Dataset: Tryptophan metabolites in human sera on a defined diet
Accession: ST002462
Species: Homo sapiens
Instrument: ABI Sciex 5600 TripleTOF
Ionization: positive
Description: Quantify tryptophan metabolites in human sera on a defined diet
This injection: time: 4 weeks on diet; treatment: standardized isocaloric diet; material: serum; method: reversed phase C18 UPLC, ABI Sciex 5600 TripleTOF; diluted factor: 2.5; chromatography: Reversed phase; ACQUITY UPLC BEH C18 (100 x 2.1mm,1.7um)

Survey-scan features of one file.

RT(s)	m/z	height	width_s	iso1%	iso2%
472	239.264	9.6e1	64	-	-
472	160.977	9.0e1	18	-	-
472	158.019	8.9e1	21	-	-
472	212.906	8.8e1	16	-	-
472	221.107	7.2e1	14	-	-
472	56.015	6.0e1	30	-	-
474	139.125	1.0e3	9	-	-
474	166.103	5.0e2	11	-	-
474	341.135	4.0e2	14	-	-
474	353.359	3.7e2	16	-	-
474	175.995	2.9e2	11	-	-
474	121.112	2.6e2	14	-	-
474	275.920	2.4e2	21	-	-
474	358.243	2.3e2	14	-	-
474	120.092	2.3e2	11	-	-
474	161.112	2.2e2	21	-	-
474	220.206	2.0e2	51	-	-
474	371.145	1.9e2	9	-	-
474	172.009	1.9e2	11	-	-
474	225.137	1.8e2	23	-	-
474	135.057	1.8e2	18	-	-
474	195.139	1.7e2	16	-	-
474	101.950	1.7e2	18	-	-
474	345.230	1.6e2	11	-	-
474	99.958	1.6e2	21	-	-
474	154.103	1.6e2	14	-	-
474	104.017	1.6e2	18	-	-
474	102.962	1.6e2	18	-	-
474	393.348	1.5e2	16	-	-
474	82.020	1.5e2	11	-	-
474	268.135	1.3e2	30	-	-
474	85.001	1.3e2	18	-	-
474	223.196	1.2e2	23	-	-
474	131.963	1.2e2	21	-	-
474	141.997	1.0e2	11	-	-
474	181.951	1.0e2	16	-	-
474	124.052	9.8e1	28	-	-
474	311.271	9.7e1	18	-	-
474	237.967	9.6e1	34	-	-
474	223.089	8.2e1	14	-	-
